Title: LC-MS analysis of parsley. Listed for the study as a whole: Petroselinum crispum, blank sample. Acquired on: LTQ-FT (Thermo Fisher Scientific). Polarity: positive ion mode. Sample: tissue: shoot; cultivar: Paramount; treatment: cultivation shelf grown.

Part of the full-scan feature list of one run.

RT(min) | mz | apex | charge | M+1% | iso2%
99.18 | 671.376 | 2.2e4 | 1 | 28 | -
99.30 | 655.381 | 6.3e4 | - | - | -
99.34 | 608.420 | 2.1e4 | 1 | 22 | -
99.34 | 556.445 | 2.0e4 | 1 | 25 | -
99.46 | 548.361 | 6.4e4 | 1 | 15 | -
99.63 | 960.503 | 7.9e4 | 1 | 21 | 5
99.63 | 815.441 | 6.4e4 | 1 | 24 | 4
99.63 | 597.419 | 1.8e4 | 1 | 27 | -
99.63 | 799.468 | 1.6e4 | 1 | 37 | -
99.67 | 940.577 | 4.7e4 | - | - | -
99.75 | 512.419 | 1.9e4 | - | - | -
99.79 | 565.408 | 2.0e4 | - | - | -
99.96 | 653.576 | 3.2e4 | - | - | -
100.00 | 282.280 | 5.1e4 | 1 | 12 | -
100.00 | 606.368 | 2.5e4 | 1 | 19 | -
100.04 | 970.619 | 5.4e4 | 1 | 36 | 7
100.04 | 611.471 | 2.6e4 | 1 | 23 | -
100.12 | 468.392 | 1.6e4 | 1 | 13 | -
100.16 | 328.286 | 2.0e4 | - | - | -
100.24 | 608.420 | 3.0e4 | 1 | 16 | -
100.28 | 720.510 | 2.0e4 | 1 | 32 | -
100.28 | 424.366 | 1.7e4 | 1 | 16 | -
100.32 | 339.161 | 3.8e4 | 1 | 16 | -
100.32 | 602.432 | 3.1e4 | 1 | 14 | -
100.36 | 617.423 | 1.3e5 | - | - | -
100.36 | 328.286 | 2.3e4 | 1 | 12 | -
100.36 | 731.440 | 1.8e4 | 1 | 28 | -
100.36 | 547.604 | 1.6e4 | - | - | -
100.39 | 747.414 | 1.0e5 | 1 | 23 | 4
100.39 | 367.265 | 2.0e4 | 1 | 15 | -
100.43 | 815.441 | 1.0e5 | 1 | 28 | -
100.43 | 799.467 | 2.2e4 | 1 | 37 | -
100.47 | 818.548 | 4.5e4 | 1 | 26 | -
100.47 | 327.273 | 2.2e4 | - | - | -
100.51 | 651.160 | 7.1e4 | 1 | 14 | -
100.55 | 344.317 | 5.5e4 | 1 | 11 | -
100.59 | 546.600 | 5.2e4 | - | - | -
100.59 | 581.424 | 2.1e4 | 1 | 32 | -
100.63 | 421.203 | 4.4e4 | 1 | 18 | -
100.67 | 738.485 | 5.5e4 | 1 | 27 | 4
100.67 | 759.415 | 1.8e4 | 1 | 36 | -
100.74 | 445.237 | 5.7e4 | 1 | 16 | -
100.74 | 438.323 | 3.7e4 | 1 | 12 | -
100.78 | 424.308 | 5.4e4 | 1 | 14 | -
100.78 | 325.218 | 2.9e4 | 1 | 12 | -
100.90 | 618.410 | 4.3e4 | 1 | 47 | 14
100.90 | 635.435 | 2.0e4 | 1 | 27 | -
100.90 | 633.420 | 1.7e4 | 1 | 48 | -
100.90 | 618.448 | 1.7e4 | - | - | -
100.93 | 913.720 | 1.5e4 | 1 | 54 | 15
100.97 | 452.246 | 1.6e4 | - | - | -
101.01 | 508.366 | 1.5e4 | - | - | -
101.05 | 526.434 | 3.1e4 | 1 | 17 | -
101.05 | 414.323 | 2.2e4 | 1 | 22 | -
101.09 | 205.196 | 2.8e4 | 1 | 13 | -
101.13 | 592.552 | 4.6e4 | 1 | 24 | -
101.13 | 280.265 | 3.7e4 | 1 | 8 | -
101.20 | 482.408 | 3.8e4 | 1 | 13 | -
101.24 | 794.510 | 1.3e5 | 1 | 41 | 5
101.24 | 815.442 | 3.4e4 | 1 | 27 | -
101.28 | 623.254 | 9.5e4 | 1 | 20 | -
101.32 | 583.439 | 1.1e5 | 1 | 25 | 4
101.32 | 375.270 | 8.2e4 | 1 | 14 | -
101.32 | 801.461 | 7.1e4 | 1 | 31 | 5
101.36 | 602.432 | 1.0e5 | 1 | 12 | -
101.36 | 203.180 | 4.0e4 | 1 | 16 | -
101.36 | 705.569 | 1.9e4 | 1 | 42 | -
101.40 | 618.410 | 3.5e4 | 1 | 31 | -
101.40 | 407.281 | 1.5e4 | 1 | 32 | -
101.44 | 653.576 | 1.3e5 | 1 | 38 | 4
101.44 | 937.870 | 4.4e4 | 1 | 65 | 16
101.44 | 1251.164 | 1.7e4 | 1 | 56 | 23
101.47 | 639.560 | 3.3e4 | 1 | 27 | -
101.47 | 633.419 | 1.5e4 | - | - | -
101.51 | 336.327 | 6.9e4 | 1 | 15 | -
101.55 | 581.403 | 1.8e4 | 1 | 38 | -
101.59 | 616.416 | 7.0e4 | - | - | -
101.59 | 580.331 | 1.6e4 | 1 | 22 | -
101.63 | 393.281 | 5.6e4 | 1 | 18 | -
101.67 | 1088.648 | 5.3e4 | 1 | 37 | 7
101.67 | 392.273 | 2.7e4 | - | - | -
101.67 | 325.218 | 2.0e4 | 1 | 15 | -
101.75 | 482.408 | 3.4e4 | - | - | -
101.75 | 556.352 | 2.1e4 | 1 | 19 | -
101.83 | 890.571 | 3.4e4 | 1 | 28 | 9
101.87 | 765.440 | 4.7e4 | 1 | 28 | 5
101.87 | 727.484 | 2.7e4 | 1 | 23 | -
101.95 | 801.461 | 1.3e5 | 1 | 33 | 4
101.95 | 745.495 | 9.4e4 | 1 | 35 | 4
101.95 | 438.381 | 2.1e4 | 1 | 12 | -
102.03 | 799.446 | 1.1e5 | 1 | 32 | -
102.03 | 783.472 | 2.1e4 | 1 | 30 | -
102.03 | 401.292 | 1.9e4 | 1 | 16 | -
102.03 | 581.424 | 1.9e4 | 1 | 26 | -
102.07 | 761.489 | 7.2e4 | 1 | 22 | 5
102.15 | 617.424 | 1.2e5 | - | - | -
102.23 | 325.218 | 3.2e4 | 1 | 13 | -
102.31 | 591.256 | 2.7e4 | 1 | 17 | -
102.31 | 887.482 | 2.6e4 | - | - | -
102.39 | 483.256 | 2.7e4 | 1 | 17 | -
102.43 | 401.286 | 1.2e5 | 1 | 26 | 2
102.43 | 435.292 | 2.5e4 | 1 | 17 | -
102.47 | 728.501 | 2.4e4 | 1 | 23 | -
102.51 | 970.621 | 2.1e4 | 1 | 32 | 13
102.55 | 441.375 | 2.1e4 | 1 | 20 | -
102.59 | 778.516 | 1.0e5 | 1 | 31 | 5
102.59 | 459.386 | 6.2e4 | 1 | 16 | -
102.59 | 799.447 | 4.9e4 | 1 | 22 | -
102.59 | 352.323 | 2.7e4 | 1 | 10 | -
102.59 | 761.491 | 2.2e4 | - | - | -
102.59 | 593.281 | 1.7e4 | 1 | 26 | -
102.59 | 783.473 | 1.6e4 | 1 | 20 | 7
102.63 | 554.179 | 8.6e4 | 1 | 29 | 12
102.63 | 519.142 | 4.4e4 | 1 | 15 | 8
102.63 | 575.109 | 3.1e4 | 1 | 23 | 16
102.63 | 371.103 | 2.0e4 | 1 | 15 | 6
102.67 | 602.436 | 1.9e4 | 1 | 32 | -
102.71 | 651.160 | 1.5e4 | 1 | 20 | -
102.79 | 379.229 | 2.0e4 | 1 | 23 | -
102.82 | 593.271 | 7.2e4 | 1 | 20 | -
102.82 | 577.297 | 1.9e4 | 1 | 22 | -
102.82 | 586.357 | 1.8e4 | 1 | 37 | -
102.95 | 485.272 | 7.9e4 | 1 | 13 | -
102.99 | 554.409 | 2.0e4 | 1 | 27 | -
103.11 | 938.298 | 4.0e4 | 1 | 70 | 68
103.15 | 924.283 | 2.5e4 | 1 | 72 | 57
103.23 | 617.402 | 4.0e4 | 1 | 30 | 8
103.27 | 451.288 | 3.0e4 | 1 | 11 | -
103.27 | 1255.831 | 1.5e4 | 1 | 100 | -
103.30 | 631.409 | 2.8e4 | - | - | -
103.34 | 612.194 | 4.0e4 | - | - | -
103.34 | 746.533 | 3.9e4 | 1 | 25 | 5
103.37 | 648.472 | 1.8e4 | 1 | 28 | -
103.41 | 625.274 | 5.0e4 | 1 | 20 | -
103.48 | 661.418 | 6.5e4 | 1 | 31 | -
103.52 | 600.398 | 1.0e5 | 1 | 28 | -
103.52 | 597.402 | 5.9e4 | - | - | -
103.52 | 645.424 | 3.4e4 | - | - | -
103.52 | 603.844 | 1.8e4 | - | - | -
103.55 | 643.407 | 2.1e4 | - | - | -
103.55 | 595.041 | 1.9e4 | - | - | -
103.55 | 599.244 | 1.8e4 | - | - | -
103.62 | 583.404 | 1.5e4 | - | - | -
103.65 | 633.422 | 7.9e4 | 1 | 28 | 6
103.65 | 609.277 | 7.2e4 | 1 | 20 | -
103.65 | 420.306 | 2.1e4 | 1 | 30 | -
103.69 | 631.121 | 8.7e4 | 1 | 33 | 25
103.69 | 624.207 | 8.5e4 | 1 | 32 | 17
103.69 | 780.537 | 5.3e4 | 1 | 30 | -
103.69 | 649.418 | 5.0e4 | - | - | -
103.69 | 631.407 | 2.7e4 | 1 | 43 | -
103.69 | 801.467 | 2.4e4 | 1 | 39 | -
103.69 | 648.470 | 1.8e4 | 1 | 38 | -
103.79 | 599.437 | 2.1e4 | 1 | 58 | 56
103.79 | 599.575 | 1.8e4 | - | - | -
103.79 | 779.534 | 1.6e4 | - | - | -
103.82 | 119.885 | 5.5e4 | - | - | -
103.82 | 596.417 | 4.7e4 | - | - | -
103.82 | 120.086 | 3.4e4 | - | - | -
103.82 | 595.053 | 1.8e4 | - | - | -
103.82 | 603.831 | 1.6e4 | - | - | -
103.86 | 598.405 | 3.0e4 | - | - | -
103.86 | 599.446 | 2.6e4 | 1 | 42 | 46
103.86 | 595.033 | 2.5e4 | 1 | 42 | -
103.86 | 603.845 | 2.3e4 | - | - | -
103.86 | 599.573 | 2.0e4 | - | - | -
103.86 | 299.961 | 1.8e4 | - | - | -
103.89 | 615.391 | 2.2e4 | - | - | -
104.00 | 645.423 | 3.7e4 | 1 | 28 | -
104.11 | 1031.652 | 9.8e4 | 1 | 48 | 8
104.15 | 393.245 | 6.0e4 | 1 | 15 | -
104.15 | 411.256 | 3.3e4 | 1 | 14 | -
104.15 | 1026.696 | 3.3e4 | 1 | 62 | 18
104.15 | 505.321 | 2.1e4 | 1 | 27 | -
104.15 | 563.390 | 1.5e4 | 1 | 23 | -
104.22 | 747.512 | 2.1e4 | 1 | 32 | 10
104.22 | 993.638 | 1.5e4 | 1 | 42 | -
104.26 | 581.404 | 7.9e4 | 1 | 30 | -
104.26 | 954.627 | 4.6e4 | 1 | 26 | 7
104.26 | 979.623 | 3.6e4 | 1 | 34 | 6
104.34 | 931.549 | 1.1e5 | 1 | 35 | 4
104.34 | 256.265 | 1.6e4 | 1 | 14 | -
104.42 | 435.292 | 1.2e5 | 1 | 20 | -
104.42 | 599.394 | 5.5e4 | - | - | -
104.42 | 633.420 | 4.6e4 | - | - | -
104.42 | 661.416 | 3.0e4 | - | - | -
104.42 | 600.434 | 2.0e4 | 1 | 31 | -
104.50 | 655.382 | 2.9e4 | - | - | -
104.53 | 639.407 | 1.9e4 | 1 | 27 | -
104.65 | 538.392 | 6.0e4 | 1 | 21 | -
104.65 | 507.350 | 3.6e4 | 1 | 15 | -
104.65 | 585.427 | 3.1e4 | - | - | -
104.69 | 529.332 | 4.0e4 | 1 | 19 | -
104.69 | 545.307 | 2.6e4 | 1 | 16 | -
104.69 | 653.577 | 1.5e4 | - | - | -
104.73 | 666.608 | 2.2e4 | 1 | 37 | 5
104.77 | 282.280 | 9.4e4 | 1 | 15 | -
104.82 | 594.568 | 4.2e4 | 1 | 19 | -
104.82 | 546.601 | 2.6e4 | - | - | -
104.95 | 850.259 | 8.5e4 | 1 | 73 | 49
104.95 | 864.276 | 7.3e4 | - | - | -
104.99 | 557.424 | 4.1e4 | - | - | -
105.13 | 615.408 | 8.0e4 | - | - | -
105.19 | 745.095 | 8.0e4 | 1 | 34 | 5
